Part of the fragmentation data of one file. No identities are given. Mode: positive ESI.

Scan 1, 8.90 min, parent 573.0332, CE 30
#mass/charge	I(rel)
234.0062	222
252.0168	999
253.0203	54
262.0014	32
270.0274	518
271.0309	28
280.0118	123
294.0275	771
295.0309	55
308.0068	58
312.0381	139
320.0068	24
322.0224	155
330.0274	22
350.0174	141
410.0392	22

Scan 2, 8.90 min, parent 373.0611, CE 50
#mass/charge	I(rel)
59.0491	47
98.9556	43
103.0391	85
116.9664	310
130.9819	336
138.9869	39
142.9819	637
154.9820	68
156.9977	666
168.9976	244
171.0132	95
175.0080	28
183.0134	110
185.0484	27
187.0082	999
201.0238	195
213.0237	646
220.9798	55
227.0028	25
227.0396	35
238.9904	59
257.0498	113

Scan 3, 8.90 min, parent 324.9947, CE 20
#mass/charge	I(rel)
75.0262	33
93.0369	77
149.0600	32
180.9950	35
196.9899	185
204.0109	600
215.0005	46
220.0059	799
222.0215	999
238.0165	53
242.9413	48
245.0374	25
283.9678	375
301.9786	62

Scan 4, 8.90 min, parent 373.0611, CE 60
#mass/charge	I(rel)
56.9648	28
59.0491	41
80.9452	70
98.9557	114
103.0389	43
112.9713	50
116.9663	787
130.9819	500
138.9871	65
140.9659	30
142.9819	999
154.9820	99
156.9976	637
160.9923	39
168.9976	268
171.0133	75
183.0131	45
187.0081	597
201.0237	60
213.0236	220
220.9798	49
238.9904	67

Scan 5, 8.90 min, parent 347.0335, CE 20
#mass/charge	I(rel)
181.0175	42
183.0087	96
199.0039	29
199.0288	40
201.0197	82
223.0392	272
225.0551	29
226.0147	392
226.9688	52
241.0497	187
242.0100	85
244.9792	364
262.9899	382
281.0010	24
287.0011	904
305.0117	999
305.9719	161
323.0222	158
323.9829	44

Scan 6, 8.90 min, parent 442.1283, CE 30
#mass/charge	I(rel)
132.0290	70
153.0285	69
160.0428	641
162.0550	107
171.0402	299
187.0535	129
217.0610	251
232.9857	999
235.0714	143
238.0711	347
255.0434	245
265.0820	72
266.0659	67
272.0202	190
275.0856	231
291.0645	144
293.0775	147
321.0904	151
339.0482	126
345.1081	119
349.0853	839
362.0677	153

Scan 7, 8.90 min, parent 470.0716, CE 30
#mass/charge	I(rel)
208.0276	20
234.0069	311
252.0175	999
253.0206	51
262.0017	24
270.0281	320
280.0127	58
293.9535	20
294.0272	275
308.0078	23
312.0390	37
322.0229	39
350.0181	31

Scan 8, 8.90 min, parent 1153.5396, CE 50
#mass/charge	I(rel)
68.0483	86
70.0640	999
84.0796	215
86.0589	498
127.0854	277
129.1011	195
143.0804	361
155.0804	182
171.0753	861
181.0597	94
183.1481	313
188.1018	160
198.0862	82
199.0703	216
211.1430	96
216.0969	306
226.1539	135
240.0969	96
242.1125	103
258.1075	112
268.1284	141
286.1751	121

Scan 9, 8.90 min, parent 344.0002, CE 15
#mass/charge	I(rel)
89.0597	28
116.0707	92
133.0860	39
155.9855	104
167.0700	26
168.0736	33
168.1019	39
173.9959	65
196.0056	42
201.1235	23
205.9901	20
223.0165	482
239.0113	773
241.0271	249
257.0219	150
302.9733	999
320.9839	302
326.0373	40
327.2013	128

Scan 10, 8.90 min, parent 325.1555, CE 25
#mass/charge	I(rel)
75.0263	7
93.0371	11
149.0577	12
196.9900	6
204.0111	10
220.0060	7
222.0217	16
307.1454	6
325.1555	999

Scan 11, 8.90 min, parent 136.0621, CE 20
#mass/charge	I(rel)
57.9351	23
76.9333	11
91.0546	129
92.0496	6
92.9623	11
94.9439	16
104.0309	7
113.0362	5
117.9599	34
136.0621	999

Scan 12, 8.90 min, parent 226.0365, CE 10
#mass/charge	I(rel)
73.0277	22
85.0277	23
97.0278	69
106.0493	21
115.0384	26
121.0279	850
122.0312	55
174.0071	26
184.9852	30
186.0073	116
192.0180	60
204.0181	71
206.0251	419
215.0303	999
226.0369	235

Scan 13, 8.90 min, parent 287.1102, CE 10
#mass/charge	I(rel)
247.0165	13
264.0180	6
287.1109	999

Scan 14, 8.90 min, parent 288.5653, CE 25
#mass/charge	I(rel)
95.0488	23
105.0330	999
106.0364	57
180.0640	178
192.0315	109
210.0420	213
218.0102	22
228.0524	36
236.0210	216
254.0314	253

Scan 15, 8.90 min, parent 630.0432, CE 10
#mass/charge	I(rel)
374.0544	63
410.0391	702
411.0439	50
428.0499	59
454.0111	999
455.0142	117
489.9956	140
630.0427	657

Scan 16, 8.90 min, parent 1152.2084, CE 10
#mass/charge	I(rel)
394.0696	37
410.0346	23
429.0556	42
605.0888	373
781.1217	999
782.1246	78

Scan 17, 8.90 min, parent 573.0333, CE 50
#mass/charge	I(rel)
176.0007	76
190.0165	67
194.0113	148
208.0270	212
212.0219	28
215.9958	86
226.0376	122
234.0063	531
235.0098	33
252.0169	999
253.0204	59
270.0275	387
271.0313	25
280.0120	21

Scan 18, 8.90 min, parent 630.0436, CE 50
#mass/charge	I(rel)
176.0013	110
190.0171	97
194.0120	172
208.0277	244
215.9964	136
226.0382	102
234.0069	652
235.0106	32
252.0176	999
253.0211	60
270.0281	266

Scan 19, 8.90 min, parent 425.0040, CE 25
#mass/charge	I(rel)
121.0266	52
204.9807	95
221.9837	33
222.9914	154
233.9598	55
249.9786	138
250.9865	250
259.9755	73
265.9946	30
266.9806	44
267.9893	578
284.9920	40
287.9944	36
302.9816	32
304.9972	41
308.9922	999
309.9960	81
320.9923	177
339.0029	77
348.9873	41
351.0026	34
361.9954	34

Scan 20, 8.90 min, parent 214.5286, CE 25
#mass/charge	I(rel)
56.9640	95
72.0800	336
85.0277	84
97.0278	56
121.0279	999
122.0312	65
131.9738	57
149.9400	148
149.9607	157
150.0070	283
154.0318	81
167.9713	199
168.0177	218
169.0965	58
172.9769	94
190.9876	82
191.0025	62
191.9741	151
204.0178	79
208.9890	66
209.0317	107
209.9848	810

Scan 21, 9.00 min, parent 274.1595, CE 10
#mass/charge	I(rel)
72.9685	10
109.1390	10
128.8551	10
167.0339	11
179.0332	12
196.1123	87
230.0123	15
232.9857	173
233.0120	14
234.0076	16
250.0182	15
250.9683	11
250.9967	160
251.0211	71
252.0182	80
256.0820	14
256.0994	15
256.1181	10
269.0082	48
269.0334	201
270.0288	34
274.1591	999

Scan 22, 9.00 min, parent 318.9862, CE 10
#mass/charge	I(rel)
59.0026	12
87.9225	12
149.0137	30
167.0245	15
196.0392	10
201.7800	10
239.0291	392
239.0587	12
274.9959	18
275.0713	17
277.0492	19
284.0009	18
291.0229	38
296.0471	13
296.0644	42
304.0260	10
318.9858	999

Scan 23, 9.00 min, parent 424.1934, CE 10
#mass/charge	I(rel)
114.0665	999
424.1924	163

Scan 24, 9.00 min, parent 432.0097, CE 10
#mass/charge	I(rel)
78.0200	53
106.8621	28
152.9723	50
178.2281	137
226.1100	54
255.0867	144
256.0902	344
262.9902	146
283.0565	177
300.9680	59
305.0874	59
335.0267	827
353.0375	999
357.0721	77
359.6960	50
371.0474	214
408.9575	176
409.0511	62
414.4534	55
426.9679	146

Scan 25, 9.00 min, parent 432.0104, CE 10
#mass/charge	I(rel)
55.0263	63
60.0558	57
159.9617	59
165.8900	50
178.2278	172
213.1395	59
264.9691	59
269.7838	57
311.2668	58
335.0265	999
350.0740	58
352.0522	78
353.0370	890
371.0480	165
391.0390	66
408.9579	121
409.8112	60
414.0565	79
415.2549	63
432.0085	95

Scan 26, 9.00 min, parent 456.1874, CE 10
#mass/charge	I(rel)
59.0005	40
76.0509	36
211.8273	23
217.8663	43
262.1443	999
280.1546	42
286.0060	61
293.6947	45
296.0226	501
297.0224	90
303.3136	22
335.0275	55
353.0366	46
358.0233	52
375.9796	135
393.9894	67
436.7126	42
438.1763	496
447.6766	37
456.1879	785

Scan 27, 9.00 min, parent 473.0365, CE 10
#mass/charge	I(rel)
55.0732	39
55.9614	36
67.9256	37
178.2272	72
178.8351	37
206.2217	36
209.7836	39
214.1731	39
262.3127	39
296.0206	41
335.0259	207
353.0370	238
370.6692	38
411.2506	38
412.2837	35
414.9827	91
426.8790	37
432.0093	390
432.9931	128
442.4993	35
450.0199	999
468.0304	241

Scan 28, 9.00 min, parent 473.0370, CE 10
#mass/charge	I(rel)
114.1565	34
142.1306	37
171.9379	33
207.8149	33
230.7799	33
239.1872	32
252.1768	30
261.1140	33
296.0244	39
318.3046	38
335.0266	254
353.0365	192
393.1826	40
414.9842	72
432.0087	273
432.9937	116
450.0204	999
451.0031	52
468.0313	409

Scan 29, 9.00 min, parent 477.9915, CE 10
#mass/charge	I(rel)
436.9641	249
437.0188	27
454.8967	23
454.9753	999
472.9856	696

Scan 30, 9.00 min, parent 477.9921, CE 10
#mass/charge	I(rel)
59.9175	23
151.0780	21
323.1271	20
357.0428	22
418.9880	49
436.9647	297
436.9974	33
454.9754	999
472.9860	543
473.3087	20

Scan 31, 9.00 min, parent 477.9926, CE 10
#mass/charge	I(rel)
178.2283	41
290.0200	33
302.1373	25
436.9659	248
437.0209	21
454.9762	999
472.9478	27
472.9870	748

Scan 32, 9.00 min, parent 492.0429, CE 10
#mass/charge	I(rel)
54.9557	50
75.9929	51
178.2147	77
259.1517	51
287.0010	979
303.9920	72
305.0114	999
323.0226	120
333.2741	53
353.9974	61
366.9577	66
371.0246	97
384.9702	106
395.0582	643
413.0687	145
425.3241	52
450.9797	74
467.8169	55
468.9904	78
492.0418	131

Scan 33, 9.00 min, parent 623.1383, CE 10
#mass/charge	I(rel)
55.8965	31
80.9834	31
209.2203	27
243.7374	33
266.7935	30
307.3204	27
402.3239	31
429.6711	26
435.0685	30
435.1235	999
435.3450	33
489.0627	29
503.1870	31
513.5657	32
601.2648	31
605.4826	29
623.1292	45

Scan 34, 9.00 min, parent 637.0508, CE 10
#mass/charge	I(rel)
101.0054	36
122.1488	25
215.1097	36
232.9863	41
258.9411	31
333.9196	35
353.2960	33
432.0097	258
441.6863	32
450.0209	999
468.0312	356
479.5363	34
513.0552	40
540.0674	167
557.8908	40
558.0794	54

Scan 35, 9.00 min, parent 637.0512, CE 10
#mass/charge	I(rel)
59.0856	21
64.0530	24
68.8800	34
137.0772	20
162.0758	37
166.0375	39
166.2138	35
170.1462	35
232.9852	92
281.0197	30
292.7321	32
372.8688	37
407.8843	20
432.0100	416
450.0207	999
468.0321	273
478.6923	36
535.4434	37
540.0668	188
619.6026	34

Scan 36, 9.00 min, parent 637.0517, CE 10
#mass/charge	I(rel)
80.9776	26
94.0535	20
109.1449	27
110.1220	28
226.2651	22
232.9861	39
249.7353	34
349.8912	24
354.8066	25
398.8761	26
432.0099	230
450.0207	999
464.0378	30
468.0313	310
485.9826	23
526.5383	25
540.0685	124
558.0804	39
589.3386	27
615.4257	26

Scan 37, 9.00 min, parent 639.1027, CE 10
#mass/charge	I(rel)
151.1296	36
165.1964	35
174.8022	33
178.2250	81
179.9711	33
232.9850	84
268.1043	81
304.6890	50
331.9990	40
349.6863	49
452.0214	63
476.2683	59
494.0644	314
507.0579	271
558.5881	67
604.4781	56
639.1021	999

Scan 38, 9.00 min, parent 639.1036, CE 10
#mass/charge	I(rel)
136.0614	63
152.0207	29
232.8392	33
232.9856	59
268.1036	84
268.9735	32
331.0596	34
350.3806	32
354.9589	34
362.0227	33
421.4522	32
422.4309	32
433.5140	34
450.0172	40
452.0175	42
462.1941	54
470.0243	35
484.5307	32
494.0665	358
507.0605	414
512.0765	71
639.1030	999

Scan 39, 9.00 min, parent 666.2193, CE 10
#mass/charge	I(rel)
176.2157	29
189.2086	27
199.9865	20
215.9937	28
232.9853	61
256.7118	26
260.7240	22
303.3791	29
456.2228	999
460.7487	27
489.0450	88
506.2935	26
535.4229	29
554.1345	27
569.0025	72
585.7706	29
587.5045	27
598.8942	27
666.2191	75

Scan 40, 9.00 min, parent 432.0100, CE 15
#mass/charge	I(rel)
147.0440	48
226.9706	70
244.9791	109
250.7155	43
255.0319	58
256.0349	87
256.0686	51
256.0908	46
261.0578	44
262.0058	70
262.0222	66
262.9901	235
274.0463	66
280.0174	45
335.0265	999
353.0372	951
371.0482	166
408.9563	59
411.3789	45
414.0580	48
415.2555	63
426.9666	45

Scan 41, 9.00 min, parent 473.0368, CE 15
#mass/charge	I(rel)
184.9736	39
224.0110	40
226.9701	40
232.9852	38
244.9799	61
262.0057	43
262.9894	66
295.0244	92
296.0227	342
335.0267	999
353.0371	995
371.0479	129
375.9802	40
393.1320	56
414.9835	101
432.0106	133
432.9926	160
450.0204	351
451.0046	45
455.9389	46
464.4506	39
468.0313	110

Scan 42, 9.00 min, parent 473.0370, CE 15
#mass/charge	I(rel)
51.0254	36
60.0703	35
177.0545	46
178.2272	98
232.9861	90
258.1845	48
262.0055	44
262.9900	67
295.0245	80
296.0224	320
335.0034	50
335.0266	999
353.0373	930
371.0480	150
375.9813	90
392.3010	39
414.9846	86
432.0112	92
432.9935	153
450.0208	328
454.9777	37
468.0315	118

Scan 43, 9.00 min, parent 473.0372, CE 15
#mass/charge	I(rel)
73.0750	40
244.9799	68
256.0204	42
262.9905	128
281.0007	39
295.0238	50
296.0226	259
335.0267	931
353.0118	54
353.0374	999
367.0542	40
371.0475	145
375.9814	52
391.0156	43
393.0060	43
414.9835	106
418.8939	46
432.0110	141
432.9947	137
450.0215	376
451.0056	55
468.0311	109

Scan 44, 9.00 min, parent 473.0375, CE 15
#mass/charge	I(rel)
78.0704	32
226.9704	31
244.9794	62
262.0058	40
262.9905	144
284.9898	44
295.0245	64
296.0225	391
335.0266	825
352.0529	57
353.0373	999
371.0477	198
375.9803	71
410.9531	40
414.9838	71
422.7051	36
432.0109	108
432.9939	142
450.0209	323
451.0054	52
468.0322	147
469.5136	31

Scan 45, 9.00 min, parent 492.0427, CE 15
#mass/charge	I(rel)
61.0396	47
91.9857	24
136.9712	23
178.2253	75
191.8451	25
206.9314	22
232.9855	23
274.0416	23
287.0013	651
287.7678	23
304.9915	34
305.0120	999
322.0798	31
323.0223	243
331.0252	23
353.9994	47
388.9973	37
395.0591	179
413.0715	27
432.0668	24
471.2311	24
475.0172	22

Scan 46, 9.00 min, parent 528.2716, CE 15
#mass/charge	I(rel)
243.1343	101
255.0641	32
256.0623	51
286.1443	999
299.0541	56
317.0657	35
375.0185	21
469.0955	140
487.0694	32
487.1079	64
488.0667	45
504.9267	22

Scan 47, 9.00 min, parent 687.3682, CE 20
#mass/charge	I(rel)
58.0653	73
250.1805	999
274.0927	22
314.1716	27

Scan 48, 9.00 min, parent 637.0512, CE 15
#mass/charge	I(rel)
50.9475	25
158.8744	38
159.9840	21
186.9279	22
205.2292	34
218.1584	39
232.9855	95
275.9888	38
324.3822	38
327.0947	37
335.0267	55
348.0869	38
388.3316	39
412.8614	33
432.0088	350
432.9941	75
450.0207	999
468.0310	219
504.0398	42
553.7588	39

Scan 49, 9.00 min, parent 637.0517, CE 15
#mass/charge	I(rel)
138.8929	24
146.1129	25
166.0122	35
171.8930	36
178.2268	56
199.2019	38
232.9857	129
261.7110	37
269.3370	32
273.2852	36
299.2607	36
340.1237	31
368.9366	35
418.8773	34
427.1590	59
432.0101	418
448.4993	34
450.0205	999
468.0321	293
468.7550	34
586.6654	32
600.2952	30

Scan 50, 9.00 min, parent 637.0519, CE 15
#mass/charge	I(rel)
77.0469	23
132.8226	23
160.8933	23
163.8855	25
230.0061	21
232.9859	80
289.1712	22
335.0273	37
353.0379	53
414.9840	34
432.0102	347
432.9933	46
450.0210	999
464.0368	23
468.0315	335
469.1653	21
483.5485	21
491.0449	27
554.1689	22
599.3890	21
601.0250	21

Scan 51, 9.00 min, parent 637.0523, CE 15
#mass/charge	I(rel)
71.9064	25
73.0180	29
232.9857	69
291.9013	21
293.7995	27
321.2705	25
335.0270	48
343.9711	25
352.0559	24
353.0378	33
356.1294	26
381.9584	29
424.2058	22
429.0907	25
432.0092	343
432.9937	31
450.0208	999
466.9880	33
468.0308	305
509.3945	25
512.0932	25
616.0687	26

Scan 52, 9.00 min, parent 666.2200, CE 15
#mass/charge	I(rel)
58.0651	25
232.9859	111
380.9879	21
398.9991	25
456.2231	999
489.0461	39

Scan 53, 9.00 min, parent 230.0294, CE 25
#mass/charge	I(rel)
140.0167	28
165.9940	101
184.0046	139
189.0026	30
207.0133	999
230.0293	43

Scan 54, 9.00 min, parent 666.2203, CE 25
#mass/charge	I(rel)
58.0653	457
169.1484	21
197.1721	21
232.9857	330
233.9888	45
250.0365	21
266.2181	20
280.1904	62
281.0997	43
295.0245	24
296.0216	30
327.8369	20
343.3841	20
372.3546	21
380.9885	54
395.2856	23
397.9625	31
399.0001	90
409.0887	104
456.2231	999
535.0851	24

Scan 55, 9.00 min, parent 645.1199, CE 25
#mass/charge	I(rel)
104.9129	32
142.0476	447
163.8350	31
164.0298	60
178.2256	38
232.9855	999
268.0059	34
281.0099	37
290.0861	430
303.0819	96
316.0653	184
360.0417	34
384.2122	33
395.0394	48
403.3482	31
413.0796	37
421.9888	34
432.9777	42
435.1229	438
444.0247	32
465.4446	32
599.4492	33

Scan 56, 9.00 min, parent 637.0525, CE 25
#mass/charge	I(rel)
69.9705	35
70.0689	58
178.2274	190
192.7683	36
225.9422	65
227.1841	59
232.9857	180
262.9902	190
305.1123	62
335.0271	938
353.0374	999
371.0477	146
376.9410	67
432.0109	62
432.9940	120
447.8364	42
450.0209	233
461.1063	60
468.0257	66
528.4882	62
616.7235	61

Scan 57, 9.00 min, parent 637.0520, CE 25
#mass/charge	I(rel)
56.9777	57
68.9608	53
120.9408	57
178.2149	83
232.9852	262
244.9803	63
254.7983	58
262.9895	169
280.9996	56
321.0848	57
335.0268	960
338.1328	66
353.0375	999
358.9324	54
371.0472	275
403.1063	60
432.0094	86
432.9950	92
450.0212	262
461.7923	52
468.0325	119
604.0757	57

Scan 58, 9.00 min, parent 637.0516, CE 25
#mass/charge	I(rel)
96.0501	53
100.9919	53
178.2250	53
224.2002	53
232.9861	216
244.9801	93
262.9902	138
322.0665	69
335.0268	999
338.1337	138
349.9771	53
353.0377	865
371.0482	199
379.4342	48
396.2775	58
397.0814	54
432.9947	74
436.0197	60
436.1097	86
449.1757	49
450.0209	191
468.0291	61

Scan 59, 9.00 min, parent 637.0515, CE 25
#mass/charge	I(rel)
75.0052	38
119.8850	54
143.1839	65
185.2098	59
222.2730	72
232.9860	257
244.9791	101
262.9893	84
284.1572	54
335.0265	999
353.0122	79
353.0374	927
371.0475	119
402.9914	71
412.9080	69
432.0076	71
432.9932	145
450.0215	197
467.2284	56
468.0295	73
567.5620	55
602.5049	57

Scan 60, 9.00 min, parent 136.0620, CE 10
#mass/charge	I(rel)
91.0545	11
117.9599	7
136.0619	999

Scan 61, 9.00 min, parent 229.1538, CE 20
#mass/charge	I(rel)
70.0653	999
141.1023	24
147.1165	26
158.9881	189
165.9938	33
181.0176	46
181.0970	28
183.0330	44
183.0503	27
183.1493	84
184.0045	56
186.9824	64
194.1176	50
199.0277	51
201.0098	340
201.0437	30
205.9660	35
206.0174	122
206.0665	43
207.0133	113
212.0377	65
229.1559	617

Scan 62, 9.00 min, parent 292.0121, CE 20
#mass/charge	I(rel)
194.9957	39
222.9905	107
224.0296	55
232.9754	50
248.0353	40
248.9698	66
249.0428	82
250.0185	36
250.0392	76
250.9855	272
250.9992	56
251.0238	68
260.9810	56
268.0495	81
268.9603	68
268.9961	999
269.0337	477
269.0576	93
276.9875	45
278.9918	115
287.0440	173
292.0111	51

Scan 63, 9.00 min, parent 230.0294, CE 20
#mass/charge	I(rel)
147.9834	22
165.9939	118
184.0045	178
189.0025	27
207.0133	999
230.0293	85

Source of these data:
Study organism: Homo sapiens
Project: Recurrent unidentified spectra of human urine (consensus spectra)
